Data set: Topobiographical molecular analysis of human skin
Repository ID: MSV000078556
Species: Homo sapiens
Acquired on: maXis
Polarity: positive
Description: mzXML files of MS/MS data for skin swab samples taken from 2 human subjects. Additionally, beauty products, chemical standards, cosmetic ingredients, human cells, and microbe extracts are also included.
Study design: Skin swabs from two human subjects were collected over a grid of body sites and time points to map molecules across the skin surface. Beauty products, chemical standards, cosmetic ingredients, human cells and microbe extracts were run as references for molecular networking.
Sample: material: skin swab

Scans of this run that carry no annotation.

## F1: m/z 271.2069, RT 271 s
(97.066 | 48) (111.079 | 64) (113.059 | 38) (117.997 | 63) (149.094 | 38) (151.114 | 34) (155.109 | 38) (158.963 | 61) (163.077 | 45) (171.065 | 44) (183.174 | 51) (229.215 | 49) (240.232 | 999) (241.237 | 165) (254.247 | 139) (255.252 | 62) (261.129 | 37) (269.138 | 63)

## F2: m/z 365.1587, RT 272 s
(95.085 | 870) (100.964 | 805) (107.083 | 676) (243.101 | 580) (269.059 | 612) (307.161 | 741) (348.249 | 999)

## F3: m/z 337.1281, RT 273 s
(135.117 | 785) (159.088 | 678) (171.032 | 999) (195.100 | 678) (255.120 | 928) (269.078 | 785) (277.214 | 821) (285.081 | 821) (287.199 | 785) (298.148 | 678) (335.119 | 500) (335.180 | 892) (335.211 | 571)

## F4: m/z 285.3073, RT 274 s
(103.074 | 190) (106.086 | 66) (125.989 | 72) (133.078 | 62) (153.090 | 62) (160.060 | 72) (165.163 | 62) (168.022 | 75) (177.123 | 62) (198.032 | 66) (201.083 | 81) (203.171 | 62) (215.190 | 72) (223.097 | 69) (232.944 | 62) (240.231 | 999) (241.234 | 94) (242.239 | 66)

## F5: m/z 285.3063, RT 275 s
(98.961 | 108) (103.071 | 91) (106.086 | 112) (117.092 | 134) (149.138 | 99) (153.127 | 91) (175.152 | 99) (181.160 | 91) (182.957 | 95) (191.163 | 95) (201.181 | 95) (211.132 | 108) (214.028 | 91) (223.127 | 91) (233.038 | 91) (238.143 | 125) (240.232 | 999) (241.235 | 242)

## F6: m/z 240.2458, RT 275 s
(97.099 | 231) (105.034 | 663) (108.960 | 200) (123.045 | 221) (124.122 | 200) (151.074 | 221) (163.077 | 999) (164.071 | 242) (183.178 | 200) (191.125 | 242) (199.073 | 263)

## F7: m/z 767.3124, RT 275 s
(129.072 | 96) (240.229 | 289) (307.272 | 104) (334.864 | 123) (350.699 | 123) (364.219 | 127) (365.137 | 999) (365.225 | 154) (365.277 | 818) (366.143 | 143) (366.280 | 386) (367.133 | 123) (367.279 | 123) (381.233 | 120) (425.120 | 174) (426.125 | 189) (464.300 | 131) (516.774 | 104)

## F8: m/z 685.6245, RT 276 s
(157.102 | 82) (211.135 | 68) (221.149 | 71) (240.232 | 617) (240.268 | 65) (241.233 | 207) (261.163 | 68) (267.125 | 65) (343.297 | 999) (344.299 | 360) (360.193 | 68) (365.882 | 68) (397.172 | 82) (540.829 | 65) (602.220 | 76) (628.391 | 65) (683.333 | 71) (683.382 | 79)

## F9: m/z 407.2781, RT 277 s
(95.064 | 191) (121.040 | 999) (139.050 | 690) (140.050 | 318) (141.109 | 200) (159.005 | 200) (179.084 | 227) (209.051 | 245) (216.171 | 218) (236.111 | 200) (241.068 | 282) (243.075 | 200) (251.204 | 209) (274.107 | 245) (336.212 | 209) (347.172 | 209) (357.259 | 200) (405.154 | 327)

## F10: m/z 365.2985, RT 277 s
(135.120 | 727) (166.092 | 696) (168.091 | 605) (201.156 | 696) (233.065 | 666) (240.230 | 636) (249.069 | 605) (262.210 | 938) (263.149 | 696) (284.135 | 848) (299.130 | 575) (307.109 | 575) (307.269 | 999) (308.278 | 575) (313.138 | 636) (327.228 | 575) (338.084 | 636) (349.207 | 605)

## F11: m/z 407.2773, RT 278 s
(93.043 | 389) (97.038 | 324) (97.065 | 532) (106.076 | 272) (121.040 | 506) (139.048 | 999) (149.062 | 299) (173.072 | 324) (177.128 | 272) (225.026 | 272) (251.200 | 272) (278.247 | 285) (325.185 | 272) (357.218 | 285) (385.162 | 285) (398.195 | 324) (405.147 | 428) (405.265 | 636)

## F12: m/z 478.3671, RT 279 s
(95.087 | 223) (102.054 | 321) (109.103 | 187) (121.103 | 178) (123.120 | 196) (148.122 | 178) (163.090 | 187) (175.157 | 196) (221.071 | 196) (245.135 | 187) (262.254 | 187) (316.284 | 999) (317.283 | 473) (442.257 | 312) (444.325 | 196) (453.343 | 187) (454.946 | 196) (460.324 | 223)

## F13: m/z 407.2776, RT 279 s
(121.040 | 534) (139.049 | 256) (140.050 | 176) (155.141 | 131) (164.987 | 125) (168.009 | 125) (233.071 | 136) (253.050 | 142) (261.065 | 142) (286.055 | 136) (311.191 | 159) (374.102 | 131) (377.237 | 153) (381.186 | 170) (391.125 | 131) (404.139 | 187) (405.144 | 999) (405.223 | 187)

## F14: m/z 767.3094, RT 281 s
(159.078 | 82) (203.111 | 100) (233.153 | 108) (273.104 | 82) (335.053 | 100) (365.099 | 182) (365.133 | 453) (366.136 | 286) (367.146 | 82) (367.207 | 100) (395.074 | 320) (403.269 | 82) (410.090 | 82) (425.120 | 999) (426.127 | 152) (491.300 | 89) (530.499 | 104) (621.235 | 89)

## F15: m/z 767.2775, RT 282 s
(207.122 | 99) (263.162 | 91) (335.053 | 95) (365.100 | 935) (365.136 | 463) (366.105 | 304) (395.074 | 346) (396.080 | 167) (425.120 | 999) (425.810 | 91) (426.122 | 251) (469.761 | 106) (497.274 | 99) (525.807 | 95) (534.964 | 110) (600.075 | 99) (603.704 | 106) (656.473 | 106)

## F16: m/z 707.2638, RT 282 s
(93.074 | 49) (178.101 | 37) (201.118 | 37) (215.085 | 42) (261.057 | 39) (304.192 | 37) (309.115 | 37) (312.192 | 37) (334.082 | 37) (335.051 | 108) (363.221 | 49) (364.879 | 42) (365.097 | 999) (365.136 | 283) (366.102 | 268) (367.102 | 47) (393.748 | 52) (651.044 | 42)

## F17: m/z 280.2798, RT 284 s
(95.085 | 447) (105.032 | 328) (123.078 | 298) (125.093 | 343) (127.072 | 298) (127.096 | 418) (135.113 | 492) (149.023 | 298) (157.098 | 343) (205.092 | 298) (216.115 | 313) (235.247 | 313) (248.968 | 313) (250.252 | 999) (251.257 | 358) (262.251 | 552) (268.140 | 313) (278.251 | 522)

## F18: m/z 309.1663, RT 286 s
(115.056 | 454) (131.048 | 562) (133.064 | 652) (137.059 | 801) (147.044 | 999) (161.060 | 437) (162.068 | 644) (163.071 | 437) (185.096 | 661) (229.085 | 603) (235.076 | 875) (236.078 | 388) (249.125 | 611) (255.100 | 644) (267.102 | 429) (268.106 | 454) (277.120 | 718) (291.196 | 413)

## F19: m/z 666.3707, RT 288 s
(91.052 | 119) (107.088 | 134) (111.042 | 198) (112.042 | 114) (127.077 | 134) (138.061 | 119) (155.069 | 371) (173.080 | 153) (177.097 | 178) (193.125 | 114) (203.146 | 114) (217.109 | 223) (321.207 | 148) (383.258 | 119) (457.241 | 129) (645.345 | 168) (649.311 | 999) (650.311 | 425)

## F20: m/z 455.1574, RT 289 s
(149.062 | 333) (159.118 | 421) (225.145 | 386) (252.162 | 333) (334.061 | 333) (354.282 | 350) (355.240 | 368) (421.501 | 403) (425.080 | 438) (433.214 | 491) (438.078 | 333) (440.112 | 999) (441.100 | 333) (453.245 | 228)

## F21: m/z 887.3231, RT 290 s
(425.085 | 230) (426.086 | 38) (440.107 | 27) (441.113 | 21) (455.132 | 999) (456.135 | 177) (457.137 | 26)

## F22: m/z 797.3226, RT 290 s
(131.083 | 57) (177.097 | 52) (183.120 | 60) (195.128 | 52) (365.135 | 999) (366.137 | 317) (367.144 | 117) (367.241 | 55) (425.082 | 150) (426.087 | 86) (443.244 | 74) (455.133 | 601) (499.311 | 57) (507.966 | 55) (508.074 | 86) (534.665 | 72) (555.740 | 81) (591.307 | 60)

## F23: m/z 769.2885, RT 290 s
(209.132 | 86) (237.135 | 103) (335.219 | 753) (336.224 | 233) (337.102 | 999) (337.229 | 113) (338.108 | 342) (338.234 | 110) (339.111 | 99) (341.208 | 140) (398.080 | 82) (399.243 | 133) (425.082 | 284) (426.091 | 106) (455.132 | 537) (455.207 | 147) (456.128 | 106) (543.018 | 86)

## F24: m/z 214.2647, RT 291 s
(105.030 | 456) (109.105 | 500) (129.054 | 456) (150.063 | 543) (193.095 | 999) (212.198 | 326) (212.237 | 630)

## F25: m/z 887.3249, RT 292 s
(117.070 | 65) (207.120 | 65) (223.139 | 65) (246.921 | 65) (254.051 | 59) (275.049 | 56) (334.295 | 79) (384.313 | 56) (415.218 | 56) (425.083 | 242) (426.080 | 135) (436.203 | 68) (440.115 | 73) (455.131 | 999) (456.135 | 169) (473.131 | 59) (544.794 | 59) (545.304 | 62)

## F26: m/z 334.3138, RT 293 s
(95.085 | 101) (109.103 | 117) (135.111 | 101) (149.061 | 999) (151.096 | 101) (183.110 | 117) (193.158 | 101) (205.114 | 117) (208.988 | 101) (221.154 | 101) (234.972 | 101) (251.134 | 112) (259.172 | 112) (270.276 | 401) (279.163 | 112) (298.278 | 172) (316.287 | 533) (332.318 | 730)

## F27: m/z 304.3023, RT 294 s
(113.059 | 52) (131.038 | 52) (135.122 | 57) (137.984 | 52) (143.106 | 54) (189.104 | 57) (191.039 | 52) (240.268 | 86) (250.252 | 177) (256.089 | 57) (267.203 | 59) (268.266 | 509) (269.266 | 271) (270.276 | 57) (283.900 | 59) (286.273 | 999) (287.277 | 145) (288.096 | 54)

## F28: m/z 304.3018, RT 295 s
(113.063 | 643) (117.073 | 491) (119.086 | 356) (151.106 | 440) (165.020 | 525) (185.136 | 356) (191.125 | 423) (232.141 | 373) (238.249 | 491) (239.126 | 423) (241.104 | 457) (256.266 | 407) (263.121 | 390) (268.265 | 999) (269.270 | 542) (286.272 | 745) (287.162 | 407) (297.156 | 457)

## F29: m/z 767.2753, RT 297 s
(133.065 | 26) (145.093 | 22) (211.128 | 23) (238.156 | 21) (365.064 | 283) (366.066 | 36) (391.237 | 33) (393.217 | 33) (395.109 | 999) (395.208 | 29) (396.115 | 234) (396.326 | 22) (397.110 | 26) (413.130 | 27) (436.139 | 24) (494.316 | 23) (507.823 | 22) (572.350 | 26)

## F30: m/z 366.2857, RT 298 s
(171.087 | 195) (186.103 | 220) (191.114 | 169) (231.136 | 161) (243.098 | 152) (250.159 | 195) (267.265 | 169) (286.193 | 195) (292.187 | 169) (298.158 | 161) (328.095 | 161) (335.887 | 203) (348.254 | 999) (349.255 | 152) (352.275 | 212) (362.290 | 203)

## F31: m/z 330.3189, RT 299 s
(105.034 | 106) (108.090 | 81) (110.106 | 81) (149.059 | 635) (171.106 | 84) (183.172 | 81) (229.082 | 90) (235.088 | 81) (264.265 | 139) (265.260 | 132) (276.262 | 122) (277.214 | 87) (277.251 | 110) (294.280 | 999) (295.216 | 90) (295.284 | 429) (296.280 | 122) (312.290 | 255)

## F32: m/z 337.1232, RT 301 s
(95.087 | 396) (105.040 | 349) (181.125 | 365) (227.128 | 365) (318.147 | 301) (319.197 | 380) (335.220 | 999)

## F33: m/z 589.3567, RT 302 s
(93.072 | 121) (139.083 | 121) (213.114 | 125) (227.129 | 861) (228.133 | 171) (383.209 | 456) (384.211 | 142) (397.221 | 192) (401.217 | 543) (402.214 | 134) (415.233 | 999) (416.239 | 184) (535.291 | 217) (553.299 | 660) (554.303 | 167) (555.311 | 134) (571.309 | 510) (572.316 | 222)

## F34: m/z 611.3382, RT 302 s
(165.084 | 571) (165.130 | 500) (183.121 | 547) (235.143 | 476) (324.225 | 500) (326.179 | 476) (353.186 | 476) (355.170 | 500) (382.231 | 571) (403.214 | 785) (442.073 | 476) (479.211 | 476) (556.303 | 476) (574.055 | 452) (592.304 | 452) (607.352 | 404) (608.351 | 357) (609.316 | 999)

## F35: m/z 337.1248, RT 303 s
(106.035 | 431) (135.078 | 500) (135.113 | 431) (201.122 | 500) (249.125 | 477) (278.208 | 431) (301.208 | 477) (303.202 | 408) (314.138 | 431) (335.130 | 930) (335.221 | 999)

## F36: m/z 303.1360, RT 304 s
(104.997 | 874) (175.977 | 958) (181.083 | 874) (195.098 | 833) (235.220 | 874) (247.152 | 916) (256.115 | 999) (272.133 | 874) (299.003 | 874)

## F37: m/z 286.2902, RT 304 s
(111.085 | 55) (117.092 | 61) (121.101 | 61) (147.108 | 61) (151.111 | 70) (191.180 | 55) (197.180 | 61) (207.124 | 55) (224.135 | 67) (238.250 | 154) (239.263 | 61) (250.252 | 136) (261.241 | 67) (268.263 | 999) (269.265 | 264) (270.201 | 67) (271.199 | 58) (274.002 | 58)

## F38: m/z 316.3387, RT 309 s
(105.032 | 424) (106.039 | 176) (106.086 | 216) (121.099 | 160) (123.120 | 232) (127.110 | 168) (131.083 | 160) (149.060 | 543) (150.062 | 328) (159.083 | 184) (173.119 | 208) (177.092 | 168) (187.116 | 168) (212.063 | 200) (282.280 | 999) (300.290 | 847) (301.292 | 584) (314.254 | 168)

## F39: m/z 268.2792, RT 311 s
(91.058 | 382) (125.096 | 778) (135.079 | 617) (150.037 | 367) (156.043 | 764) (160.052 | 353) (169.050 | 661) (178.055 | 999) (205.867 | 323) (209.048 | 338) (211.202 | 309) (227.089 | 309) (229.100 | 323) (229.142 | 338) (236.089 | 587) (245.093 | 705) (245.732 | 353) (254.096 | 323)

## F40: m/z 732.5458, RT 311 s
(103.053 | 88) (107.081 | 74) (120.108 | 74) (167.083 | 78) (177.053 | 128) (185.136 | 78) (316.320 | 563) (317.285 | 78) (317.325 | 169) (318.300 | 999) (319.303 | 226) (320.318 | 88) (343.185 | 81) (437.196 | 213) (453.152 | 95) (489.290 | 78) (491.263 | 81) (518.162 | 78)

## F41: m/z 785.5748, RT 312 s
(211.211 | 22) (268.264 | 999) (269.267 | 162) (270.270 | 25) (371.326 | 932) (372.329 | 215) (373.333 | 46) (437.196 | 45)

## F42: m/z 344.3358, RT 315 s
(105.033 | 74) (109.100 | 44) (163.075 | 150) (164.076 | 38) (192.968 | 31) (225.222 | 71) (242.249 | 41) (276.269 | 42) (278.285 | 123) (279.285 | 39) (290.282 | 48) (291.267 | 52) (296.292 | 39) (306.281 | 56) (308.294 | 999) (309.297 | 146) (310.303 | 39) (326.305 | 134)

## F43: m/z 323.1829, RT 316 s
(115.054 | 80) (133.062 | 110) (152.075 | 123) (183.097 | 83) (185.095 | 123) (191.075 | 77) (191.094 | 77) (217.119 | 113) (244.099 | 132) (247.140 | 86) (259.166 | 126) (267.269 | 83) (281.119 | 120) (285.281 | 276) (303.301 | 77) (308.295 | 129) (321.109 | 999) (321.200 | 493)

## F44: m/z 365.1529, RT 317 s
(123.078 | 395) (144.085 | 999) (173.051 | 500) (189.162 | 395) (218.016 | 437) (232.083 | 395) (234.156 | 437) (243.090 | 270) (293.211 | 500) (301.164 | 312) (347.219 | 416) (359.167 | 458) (363.153 | 562) (363.187 | 604) (363.218 | 437)

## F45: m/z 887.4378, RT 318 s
(107.049 | 366) (155.071 | 999) (170.095 | 366) (171.998 | 350) (185.098 | 383) (227.127 | 350) (232.113 | 400) (297.101 | 383) (327.077 | 400) (365.135 | 416) (370.162 | 383) (470.037 | 450) (513.169 | 350) (601.254 | 400) (648.170 | 416) (706.375 | 416) (884.366 | 400) (884.440 | 650)

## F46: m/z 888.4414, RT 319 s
(95.085 | 605) (184.121 | 636) (227.047 | 605) (290.051 | 666) (302.160 | 908) (314.176 | 636) (337.193 | 727) (353.893 | 787) (355.154 | 636) (526.231 | 999) (606.017 | 636) (659.216 | 817) (689.301 | 636) (751.420 | 696) (844.380 | 878) (885.524 | 787) (886.471 | 696) (886.530 | 999)

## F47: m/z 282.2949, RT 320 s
(97.101 | 420) (109.103 | 420) (111.083 | 540) (129.094 | 420) (135.114 | 460) (137.129 | 420) (153.132 | 440) (160.936 | 420) (163.072 | 760) (185.136 | 420) (187.168 | 460) (243.226 | 440) (252.264 | 999) (253.279 | 420) (255.199 | 580) (264.270 | 639) (265.257 | 420) (267.222 | 420)

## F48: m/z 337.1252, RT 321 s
(97.093 | 96) (143.089 | 110) (163.080 | 115) (163.110 | 100) (214.065 | 91) (216.027 | 91) (223.104 | 67) (247.115 | 91) (278.257 | 110) (294.073 | 91) (294.227 | 96) (335.122 | 72) (335.218 | 999)

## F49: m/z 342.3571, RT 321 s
(105.035 | 225) (106.040 | 225) (125.095 | 216) (141.963 | 245) (146.063 | 225) (155.089 | 245) (163.074 | 999) (164.080 | 382) (171.098 | 392) (183.100 | 216) (203.086 | 225) (218.128 | 284) (223.098 | 216) (279.140 | 225) (289.178 | 382) (302.859 | 225) (307.168 | 245) (325.201 | 529)

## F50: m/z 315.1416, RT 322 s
(105.034 | 285) (106.036 | 29) (149.059 | 999) (150.063 | 77) (177.094 | 35)

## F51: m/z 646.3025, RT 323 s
(105.033 | 102) (149.060 | 564) (150.063 | 97) (315.122 | 233) (316.126 | 66) (332.148 | 47) (333.153 | 24) (337.105 | 999)

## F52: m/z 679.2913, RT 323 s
(105.033 | 173) (143.106 | 87) (149.058 | 136) (172.949 | 87) (247.105 | 95) (286.042 | 95) (301.135 | 87) (315.117 | 95) (337.106 | 677) (338.108 | 116) (362.328 | 153) (364.207 | 107) (365.138 | 999) (365.193 | 153) (366.141 | 215) (385.165 | 91) (386.245 | 99) (520.260 | 95)

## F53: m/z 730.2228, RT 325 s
(105.032 | 139) (149.060 | 225) (150.063 | 182) (159.118 | 105) (178.997 | 120) (197.015 | 97) (211.111 | 85) (273.180 | 93) (284.078 | 85) (285.069 | 85) (312.036 | 97) (338.117 | 128) (412.295 | 97) (416.066 | 612) (417.073 | 120) (434.072 | 999) (435.078 | 159) (649.254 | 89)

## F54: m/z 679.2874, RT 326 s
(105.067 | 100) (141.087 | 108) (183.178 | 81) (187.002 | 85) (281.063 | 104) (337.069 | 85) (337.105 | 603) (338.106 | 100) (365.138 | 999) (366.139 | 123) (367.137 | 115) (371.096 | 85) (395.166 | 88) (430.248 | 85) (441.196 | 85) (493.296 | 88) (542.185 | 85) (653.984 | 85)

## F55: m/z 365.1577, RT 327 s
(119.049 | 740) (167.106 | 814) (211.161 | 777) (233.220 | 740) (236.111 | 999) (243.098 | 740) (249.154 | 740) (257.182 | 888) (281.127 | 740) (323.163 | 666) (325.131 | 814) (333.203 | 629) (335.072 | 962) (349.256 | 703) (363.172 | 740)

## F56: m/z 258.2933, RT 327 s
(99.083 | 400) (103.041 | 366) (105.032 | 599) (117.090 | 982) (125.097 | 517) (135.113 | 383) (141.091 | 317) (149.131 | 333) (163.077 | 599) (163.154 | 350) (169.119 | 433) (171.101 | 583) (189.115 | 550) (197.918 | 366) (216.209 | 350) (219.030 | 333) (231.169 | 317) (240.265 | 999)

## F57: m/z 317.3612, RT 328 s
(102.092 | 35) (105.033 | 260) (106.036 | 49) (109.100 | 56) (111.118 | 39) (141.162 | 53) (149.059 | 999) (150.063 | 172) (151.035 | 33) (151.065 | 34) (153.122 | 33) (155.144 | 61) (165.123 | 42) (235.244 | 35) (245.224 | 58) (263.240 | 57) (264.242 | 55) (281.245 | 41)

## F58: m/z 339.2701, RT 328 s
(97.970 | 34) (99.962 | 22) (100.932 | 44) (125.094 | 24) (137.094 | 23) (159.968 | 26) (161.100 | 29) (173.093 | 23) (202.065 | 22) (208.112 | 23) (212.088 | 33) (229.109 | 23) (230.098 | 22) (248.128 | 26) (282.024 | 23) (293.123 | 27) (314.162 | 27) (337.104 | 999)

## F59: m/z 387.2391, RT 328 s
(105.070 | 90) (107.048 | 57) (108.051 | 49) (117.069 | 100) (129.070 | 67) (133.065 | 69) (135.081 | 187) (145.067 | 87) (147.081 | 102) (149.055 | 53) (149.098 | 81) (173.096 | 323) (174.097 | 73) (191.107 | 999) (192.111 | 232) (237.146 | 444) (238.151 | 124) (323.161 | 59)

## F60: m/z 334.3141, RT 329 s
(105.033 | 317) (106.036 | 53) (113.101 | 43) (122.926 | 35) (149.059 | 999) (149.157 | 52) (150.063 | 314) (152.066 | 42) (165.150 | 35) (213.051 | 40) (244.074 | 35) (273.190 | 45) (281.258 | 47) (291.294 | 40) (313.166 | 38) (326.162 | 38) (332.210 | 35) (332.313 | 53)
